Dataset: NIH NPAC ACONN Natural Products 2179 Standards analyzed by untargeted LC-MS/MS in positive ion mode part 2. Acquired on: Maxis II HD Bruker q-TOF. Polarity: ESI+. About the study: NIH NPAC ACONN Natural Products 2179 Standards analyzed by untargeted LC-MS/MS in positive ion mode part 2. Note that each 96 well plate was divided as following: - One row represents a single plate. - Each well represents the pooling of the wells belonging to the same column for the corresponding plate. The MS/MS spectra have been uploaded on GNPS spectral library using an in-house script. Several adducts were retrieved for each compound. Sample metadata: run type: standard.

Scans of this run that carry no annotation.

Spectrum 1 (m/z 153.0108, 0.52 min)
78.9956 362
79.0190 127
97.0069 999
101.0133 194
110.0197 305
115.0188 93
123.0084 179
132.0153 129
140.9806 311
141.0160 265

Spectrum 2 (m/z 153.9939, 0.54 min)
78.9961 344
79.0185 272
80.0252 117
90.9800 250
97.0070 999
101.0041 120
104.9527 121
105.9968 115
123.0040 175
140.9793 348

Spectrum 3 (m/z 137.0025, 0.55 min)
77.9862 197
86.0040 254
86.9920 977
87.9967 157
95.0089 925
95.9986 999
97.0041 120
104.0149 676
116.0062 166
125.0073 184

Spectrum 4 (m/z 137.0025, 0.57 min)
77.9870 297
86.0012 217
86.9918 780
95.0087 850
95.9987 999
97.0075 144
104.0148 636
108.0110 119
116.0058 177
125.0118 100

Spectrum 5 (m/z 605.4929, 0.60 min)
152.9479 594
155.9334 378
170.9586 999
188.9677 218
247.9315 159
489.4827 146
545.4888 990
545.9924 220
565.9651 138
575.4899 222

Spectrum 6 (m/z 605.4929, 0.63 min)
137.9236 125
152.9474 448
155.9343 161
170.9576 999
247.9291 132
489.4791 122
545.4883 594
545.9883 161
565.9650 123
575.4876 231

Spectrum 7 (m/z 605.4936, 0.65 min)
152.9469 186
155.9355 138
170.9571 999
188.9705 115
489.4731 79
545.4881 562
545.9772 119
546.4888 118
566.4868 100
575.4930 179

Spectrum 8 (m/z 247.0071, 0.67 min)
90.9037 118
125.0025 216
143.0115 449
143.9842 359
159.0063 999
168.9193 256
168.9915 269
171.9038 376
186.9281 427
187.0029 628

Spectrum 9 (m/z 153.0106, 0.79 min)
78.9953 481
90.9771 217
97.0072 999
104.9932 224
109.0089 211
110.0194 294
118.0166 189
123.0088 361
140.9795 418
141.0182 361

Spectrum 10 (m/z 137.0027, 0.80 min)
76.9959 141
77.9864 250
86.0024 240
86.9926 689
87.9938 96
88.9942 124
95.0103 999
95.9964 669
97.0009 117
104.0140 379

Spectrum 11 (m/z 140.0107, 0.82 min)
78.9928 138
80.9922 171
88.9935 184
93.9763 212
97.0083 999
99.0034 722
101.9906 303
110.0103 347
124.9678 248
125.9641 191

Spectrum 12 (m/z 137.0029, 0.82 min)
74.8891 112
77.9874 310
86.0030 194
86.9916 760
87.9935 128
95.0088 999
95.9981 580
97.0033 110
104.0128 654
116.0071 99

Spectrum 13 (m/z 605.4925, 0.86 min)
152.9474 595
155.9347 237
170.9590 999
188.9673 168
536.9984 145
545.4876 990
545.9870 267
546.4879 129
565.9594 122
575.4928 143

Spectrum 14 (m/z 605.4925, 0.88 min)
137.9247 139
152.9484 374
155.9348 191
170.9587 999
188.9660 145
545.4881 662
545.9919 114
565.9699 131
566.4940 108
575.4881 189

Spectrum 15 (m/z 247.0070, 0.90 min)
140.9952 363
143.0128 488
143.9847 250
153.8945 225
159.0073 999
168.9176 218
168.9919 296
171.9055 571
186.9284 347
187.0022 809

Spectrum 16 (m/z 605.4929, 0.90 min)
137.9222 85
150.9519 85
152.9467 522
155.9348 155
170.9579 999
188.9693 151
545.4882 610
545.9995 151
565.9434 94
575.4981 126

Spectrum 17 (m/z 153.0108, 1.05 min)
78.9968 235
90.9484 135
97.0073 999
100.9423 134
101.0145 255
108.9902 133
109.0128 135
110.0172 186
140.9781 341
141.0158 499

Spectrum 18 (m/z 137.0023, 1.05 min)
77.9869 236
86.0022 155
86.9920 437
87.0758 60
95.0087 999
95.9994 706
97.0025 74
99.0050 61
104.0169 317
116.0041 56

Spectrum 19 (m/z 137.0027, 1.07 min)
76.9963 64
77.9869 265
86.0017 303
86.9527 57
86.9917 505
95.0088 999
95.9981 891
104.0138 883
116.0048 128
125.0085 167

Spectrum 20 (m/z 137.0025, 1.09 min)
77.9874 215
86.0028 204
86.9922 836
95.0096 999
95.9984 934
97.0081 72
99.0057 75
104.0147 409
116.0068 220
125.0127 61

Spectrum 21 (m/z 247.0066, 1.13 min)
125.0006 183
140.9972 221
143.0125 793
143.9838 342
159.0073 999
168.9190 168
168.9911 358
171.9035 225
186.9278 592
187.0036 740

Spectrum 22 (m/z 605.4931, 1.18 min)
137.9242 172
152.9473 678
155.9356 122
170.9577 925
188.9689 236
247.9322 176
319.9469 95
545.4885 999
546.0016 179
575.4921 115

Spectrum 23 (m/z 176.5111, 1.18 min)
86.0029 358
86.9926 136
95.0090 999
96.0003 212
104.0148 514
105.0127 57
107.0005 44
116.0061 339
125.0113 175
146.0077 135

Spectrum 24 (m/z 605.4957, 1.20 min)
150.9522 155
152.9480 412
155.9340 242
168.9643 178
170.9583 999
545.4890 992
545.9894 238
546.4788 149
565.9624 126
575.4953 200

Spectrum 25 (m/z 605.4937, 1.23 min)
152.9479 713
155.9342 260
170.9588 999
171.9615 129
172.9554 172
188.9697 261
536.4758 149
545.4898 904
545.9822 223
575.4902 266

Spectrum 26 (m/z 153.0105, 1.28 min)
78.9960 184
90.9816 153
97.0076 999
101.0127 272
104.9937 173
110.0179 192
123.0072 253
139.0038 141
140.9811 219
141.0178 143

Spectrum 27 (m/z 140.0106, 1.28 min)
80.0168 161
89.9894 163
97.0076 999
99.0039 330
105.0121 112
110.0191 115
117.0128 314
124.9633 533
125.9738 167
126.9843 120

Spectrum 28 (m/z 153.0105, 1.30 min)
78.9961 610
97.0087 999
101.0145 274
104.9940 118
108.9897 101
110.0167 145
122.9722 115
140.9790 146
141.0150 241
141.9886 134

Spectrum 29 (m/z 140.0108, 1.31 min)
78.9967 534
80.9919 159
86.9946 206
97.0086 435
99.0020 999
103.9958 135
110.0117 120
111.9972 148
117.0140 331
124.9662 397

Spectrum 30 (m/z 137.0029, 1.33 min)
77.9853 237
86.0022 221
86.9919 865
87.9942 123
95.0094 999
95.9986 455
97.0047 193
102.9500 83
104.0148 550
116.0040 98

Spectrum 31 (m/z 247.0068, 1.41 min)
90.9033 195
125.0016 294
143.0127 563
143.9836 475
159.0077 999
168.9171 222
168.9925 229
171.9060 292
186.9301 370
187.0019 555

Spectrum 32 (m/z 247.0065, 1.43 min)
125.0024 230
140.9974 371
143.0122 437
143.9835 613
159.0077 999
168.9185 293
168.9924 349
171.9045 427
186.9293 406
187.0021 564

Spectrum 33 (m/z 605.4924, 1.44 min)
152.9463 507
153.9533 77
155.9352 261
170.9579 999
188.9665 149
536.4806 129
545.4890 826
545.9852 155
566.4869 133
575.4907 296

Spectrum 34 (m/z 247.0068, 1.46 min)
140.9971 272
143.0114 464
143.9826 293
153.8950 214
159.0078 999
168.9169 346
168.9931 316
171.9057 381
186.9300 496
187.0018 645

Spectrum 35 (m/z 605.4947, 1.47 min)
152.9474 405
155.9349 422
170.9565 999
172.9555 115
188.9674 221
536.4823 132
545.4890 990
545.9877 187
546.4913 127
565.9663 132

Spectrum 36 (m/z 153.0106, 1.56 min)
78.9961 495
97.0077 999
101.0150 217
106.9765 130
110.0181 221
118.0178 236
123.0087 304
132.0128 145
140.9836 164
141.0172 256

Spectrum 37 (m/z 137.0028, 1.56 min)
77.9867 329
86.0012 276
86.9912 931
95.0087 999
95.9984 721
97.0030 101
104.0140 488
108.0100 110
109.9864 63
116.0051 59

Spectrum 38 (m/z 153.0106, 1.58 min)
78.9958 435
88.9906 119
97.0073 999
101.0151 183
109.0091 136
118.0168 175
139.0007 151
140.9783 176
141.0188 208
150.9639 92

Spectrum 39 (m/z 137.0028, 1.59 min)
77.0001 51
77.9857 189
78.0129 107
78.9935 110
86.0024 412
86.9920 999
95.0091 784
95.9991 587
104.0154 634
125.0133 99

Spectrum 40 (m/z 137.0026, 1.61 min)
76.9990 120
77.9863 213
86.0034 134
86.9926 725
95.0090 999
95.9980 376
97.0030 78
104.0148 489
116.0053 145
125.0112 146

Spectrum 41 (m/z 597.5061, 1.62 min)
172.9944 214
451.4966 185
472.5049 189
507.4975 252
519.4913 248
520.4998 142
528.4946 999
529.0088 258
537.5051 237
565.9379 127

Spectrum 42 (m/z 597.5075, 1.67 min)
95.0072 98
154.9841 151
170.9587 166
451.4895 83
519.4907 320
528.4969 999
528.9953 208
537.5030 158
545.4611 92
565.9837 121

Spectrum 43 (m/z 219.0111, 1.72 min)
97.0071 69
134.9554 125
140.9955 94
142.9756 76
143.9853 354
152.9677 67
157.0122 89
158.9531 191
159.0078 999
219.0117 179

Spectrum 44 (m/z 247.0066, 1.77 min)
140.9956 366
143.0121 704
143.9830 635
153.8943 338
159.0070 912
168.9182 368
168.9923 534
171.9049 736
186.9280 609
187.0014 999

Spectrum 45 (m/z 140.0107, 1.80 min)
78.9953 882
86.9903 450
97.0027 682
99.0045 674
109.0131 374
109.9873 375
117.0162 444
118.0158 415
124.9635 634
125.9745 999

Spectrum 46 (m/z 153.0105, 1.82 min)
75.0241 81
78.9958 542
97.0068 999
101.0132 367
108.9916 181
110.0182 171
122.9682 86
123.0058 439
132.0135 107
140.9811 354

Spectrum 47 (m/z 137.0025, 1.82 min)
77.9868 180
78.9918 73
86.0026 268
86.9921 505
95.0081 999
95.9982 542
104.0145 405
116.0078 97
125.0100 65
126.0113 45

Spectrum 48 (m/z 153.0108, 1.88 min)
78.9967 539
97.0078 999
104.9957 268
110.0212 328
118.0167 331
123.0079 309
139.0026 484
140.9805 518
141.0167 699
141.9869 447

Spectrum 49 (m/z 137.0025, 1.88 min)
77.9865 218
86.0038 303
86.9913 805
95.0096 999
95.9993 630
99.0061 81
104.0159 532
107.0028 70
116.0067 235
125.0100 86

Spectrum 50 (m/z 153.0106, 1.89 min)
78.9965 193
97.0078 999
101.0145 166
104.9939 258
108.9916 248
110.0189 133
118.0161 150
122.9702 163
140.9788 295
141.0172 316

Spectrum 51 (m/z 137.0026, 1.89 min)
77.9892 195
80.0104 96
86.0028 201
86.9917 756
95.0095 999
95.9983 673
97.0027 187
104.0138 361
109.9885 83
116.0047 180

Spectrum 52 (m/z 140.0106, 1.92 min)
78.9923 218
79.9817 123
80.9909 115
95.0070 122
97.0082 999
97.9933 140
98.9508 115
99.0025 957
109.0109 279
124.9650 161

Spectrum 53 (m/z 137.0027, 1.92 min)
77.9835 128
86.0011 98
86.9930 999
88.0034 104
95.0093 675
95.9988 507
99.0079 99
104.0151 302
116.0067 247
125.0110 98

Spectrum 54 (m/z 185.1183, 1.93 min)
90.9471 456
108.9592 287
116.9095 332
123.9926 611
124.9903 612
134.9218 999
136.9187 473
145.9868 635
152.9342 579
153.9610 460

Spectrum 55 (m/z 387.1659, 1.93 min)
136.9760 261
152.9489 247
154.9863 300
172.9962 205
203.0545 537
233.0040 113
248.9814 184
308.9783 105
325.1599 460
387.1626 999

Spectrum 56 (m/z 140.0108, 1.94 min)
78.9969 278
80.9939 175
88.9946 118
97.0074 878
99.0034 999
108.9705 90
117.0123 181
118.9956 133
124.9659 170
125.0005 77

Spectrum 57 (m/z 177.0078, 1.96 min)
86.0028 193
86.9992 123
87.9940 109
95.0090 999
96.0055 277
104.0150 347
116.0064 166
117.0036 134
125.0112 117
126.0095 110

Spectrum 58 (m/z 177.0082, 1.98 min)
86.0025 270
86.9968 130
95.0086 999
96.0072 366
104.0139 451
105.0123 144
116.0058 216
117.0035 125
125.0119 131
147.0062 190

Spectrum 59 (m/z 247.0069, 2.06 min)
125.0010 266
143.0127 366
143.9854 419
153.8941 222
159.0075 999
168.9175 222
168.9915 323
171.9057 432
186.9286 500
187.0018 680

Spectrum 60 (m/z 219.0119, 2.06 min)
97.0072 133
99.0023 70
105.9665 40
140.9989 190
143.9832 263
145.9794 49
158.9559 111
159.0073 999
161.9978 45
219.0129 129

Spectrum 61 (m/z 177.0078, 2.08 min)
86.0025 377
86.9965 126
95.0091 999
96.0054 294
96.9996 111
104.0143 473
116.0056 210
117.0033 204
117.9993 119
125.0108 136

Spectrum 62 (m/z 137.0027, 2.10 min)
77.9857 190
86.0022 253
86.9915 734
87.9292 58
87.9969 163
95.0090 999
95.9819 88
95.9989 533
97.0039 45
104.0131 322

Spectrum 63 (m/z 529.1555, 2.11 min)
154.9857 24
157.0128 36
201.0513 44
233.0797 39
349.0923 46
367.1006 45
395.1294 380
396.1273 39
413.1427 22
529.1542 999

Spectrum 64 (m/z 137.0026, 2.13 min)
77.9839 124
78.0127 45
86.0042 150
86.0488 52
86.9924 473
87.9294 69
95.0090 999
95.9997 722
102.9529 46
104.0140 277

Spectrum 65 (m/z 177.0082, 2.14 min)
76.9970 80
86.0022 334
86.9949 171
95.0089 999
96.0046 284
104.0145 454
105.0107 101
116.0061 198
117.0042 86
125.0123 170

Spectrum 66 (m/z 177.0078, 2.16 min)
86.0027 221
86.9967 136
95.0088 999
96.0064 350
97.0025 111
104.0143 551
116.0073 225
117.0043 135
118.0001 129
125.0115 127

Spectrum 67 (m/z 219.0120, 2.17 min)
97.0086 48
99.0021 72
132.0946 50
140.9985 123
143.9321 53
143.9841 311
155.0585 42
158.9511 50
159.0068 999
219.0101 87

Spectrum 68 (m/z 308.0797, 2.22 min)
74.9283 247
98.9751 401
116.9865 252
134.9964 270
139.0406 999
143.0012 201
170.9556 301
176.9918 320
188.9666 198
195.0018 270

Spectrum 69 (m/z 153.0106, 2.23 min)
74.9332 159
78.9966 363
97.0079 999
101.0138 116
104.9945 233
108.9601 100
110.0187 121
115.0211 132
123.0105 391
141.0191 160

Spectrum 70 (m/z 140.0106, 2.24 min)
73.0038 199
80.9920 266
88.9927 262
97.0056 909
99.0041 999
105.9602 191
115.0180 166
119.0160 306
122.9678 240
124.9625 370

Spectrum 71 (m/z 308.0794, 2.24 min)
74.9290 999
98.9746 427
109.0292 257
139.0401 994
149.0606 316
152.9480 378
170.9543 668
177.0589 266
188.9674 898
248.9699 279

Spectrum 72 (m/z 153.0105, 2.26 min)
78.9973 353
96.9839 99
97.0072 999
104.9937 118
109.0104 237
110.0198 289
123.0077 133
140.9805 155
141.0182 139
141.9915 62

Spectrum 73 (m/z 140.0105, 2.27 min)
78.9802 234
78.9980 584
80.9913 290
88.9933 615
97.0076 999
99.0056 789
107.0301 209
110.0107 285
124.9667 972
127.9626 293

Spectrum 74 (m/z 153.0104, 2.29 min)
78.9961 327
88.9921 108
90.9491 106
97.0085 999
101.0147 306
104.9938 145
110.0193 204
118.0163 104
140.9788 181
141.0179 139

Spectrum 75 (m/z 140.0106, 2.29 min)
78.9967 708
80.9937 139
82.9998 149
88.9896 227
90.9924 141
97.0077 999
99.0034 857
107.9608 242
112.0434 128
124.9635 243

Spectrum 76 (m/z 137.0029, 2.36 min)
76.9970 60
77.9869 194
86.0017 169
86.9923 784
87.9283 71
95.0095 999
95.9986 494
104.0147 379
116.0066 90
125.0121 88

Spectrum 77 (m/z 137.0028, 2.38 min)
77.9867 223
86.0031 258
86.9914 833
87.9873 86
95.0087 999
95.9984 935
97.0022 100
104.0140 459
116.0057 92
125.0123 105

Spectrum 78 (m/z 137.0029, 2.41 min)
77.9868 266
86.0035 357
86.9929 890
87.9280 122
87.9967 81
95.0089 999
95.9994 814
97.0040 90
104.0152 801
116.0056 158

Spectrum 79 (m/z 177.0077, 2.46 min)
86.0023 241
87.0001 148
87.9979 80
95.0090 999
96.0065 255
97.0041 100
104.0137 420
105.0123 158
116.0069 116
117.0050 116

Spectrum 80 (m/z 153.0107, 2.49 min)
97.0073 999
108.9906 121
109.0122 117
120.9404 86
123.0112 219
132.0157 90
139.0009 99
140.9818 172
141.0154 171
141.9891 118

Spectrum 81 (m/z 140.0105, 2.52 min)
78.9765 133
79.0207 241
80.9668 135
88.9886 165
97.0096 999
99.0023 771
110.0101 435
124.9652 921
124.9991 246
130.0090 150

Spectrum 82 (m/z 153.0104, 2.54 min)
78.9954 570
79.0225 139
88.9914 175
97.0068 999
101.0151 365
104.9926 298
109.0110 132
118.0171 267
123.0080 456
141.0172 328

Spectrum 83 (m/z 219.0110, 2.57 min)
99.0003 50
140.9970 179
143.9859 428
145.9796 104
158.9575 103
159.0081 999
160.9853 62
162.9959 49
203.9854 61
219.0100 80

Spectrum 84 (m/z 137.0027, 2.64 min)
77.9872 220
86.0030 143
86.9918 627
88.0000 56
95.0090 999
95.9992 483
97.0030 69
102.9498 38
104.0139 187
108.0119 40

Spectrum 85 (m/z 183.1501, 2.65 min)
88.9680 280
90.9480 544
108.9590 202
115.9790 336
116.9093 742
123.9939 262
134.9202 999
144.9879 243
152.9303 605
167.9546 186

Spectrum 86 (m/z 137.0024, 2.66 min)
70.9998 54
76.9958 64
77.9856 190
86.0022 275
86.9931 999
95.0087 884
95.9992 773
97.0039 80
104.0142 486
116.0069 121

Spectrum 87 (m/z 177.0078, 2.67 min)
86.0025 238
86.9980 144
95.0089 999
96.0055 356
97.0040 111
104.0143 474
116.0063 225
117.0035 147
125.0114 118
147.0054 83

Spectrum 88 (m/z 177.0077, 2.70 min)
86.0024 375
86.9947 223
95.0092 999
96.0057 399
104.0147 708
105.0136 122
116.0061 205
117.0044 137
125.0116 134
146.0075 122

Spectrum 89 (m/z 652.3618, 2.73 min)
81.0688 447
137.1331 286
177.0083 351
219.0179 208
339.1796 273
355.1451 325
373.1549 999
374.1575 217
415.1620 541
416.1705 174

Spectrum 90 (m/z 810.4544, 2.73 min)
81.0703 456
137.1357 124
147.0402 117
177.0075 252
219.0190 180
237.0297 145
336.1694 105
355.1419 394
373.1526 999
415.1583 380

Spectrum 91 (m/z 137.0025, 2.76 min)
77.9865 130
81.0478 48
86.0026 128
86.9926 518
95.0094 999
95.9979 426
97.0051 101
104.0131 319
116.0057 264
125.0115 76

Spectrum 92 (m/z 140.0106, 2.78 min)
78.9957 209
80.9904 457
84.9177 145
90.9919 138
97.0076 612
99.0044 999
101.9901 166
117.0085 180
119.0180 135
124.9652 349

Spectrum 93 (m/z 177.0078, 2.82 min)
86.0018 137
86.9934 125
95.0091 999
96.0057 192
104.0143 409
105.0125 140
116.0069 195
117.0045 135
125.0121 104
147.0070 104

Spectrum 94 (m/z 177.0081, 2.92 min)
86.0025 354
86.9949 106
95.0089 999
96.0062 220
97.0010 117
104.0143 485
105.0130 109
116.0058 211
117.0049 127
125.0109 120

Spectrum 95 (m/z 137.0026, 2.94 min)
77.9871 226
86.0034 360
86.9923 981
87.9278 137
95.0090 999
95.9981 771
104.0147 811
105.0109 90
108.0112 65
116.0069 194

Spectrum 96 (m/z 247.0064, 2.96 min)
142.0780 216
143.0096 465
143.9839 449
155.0865 244
159.0077 999
168.9191 349
168.9937 326
171.9046 340
186.9301 845
187.0019 848

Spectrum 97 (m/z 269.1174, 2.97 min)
79.0216 277
91.0519 248
95.0102 130
95.0845 243
108.9610 142
138.0388 153
146.9456 522
151.0229 183
216.1426 129
269.1150 999

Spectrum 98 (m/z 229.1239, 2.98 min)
74.9285 348
91.0540 546
115.0572 299
119.0827 428
128.0617 999
141.0724 311
153.0715 436
186.9322 296
201.0929 899
229.1259 542

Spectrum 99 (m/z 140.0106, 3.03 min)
78.9960 190
80.9894 207
96.9833 152
97.0066 440
97.9949 183
99.0016 999
101.0094 222
106.9683 192
110.0100 205
124.9631 539

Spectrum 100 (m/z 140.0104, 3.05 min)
78.9959 875
79.0155 421
80.9838 370
95.9614 334
97.0036 871
97.9963 313
99.0030 999
108.9626 337
117.0150 488
118.9945 307
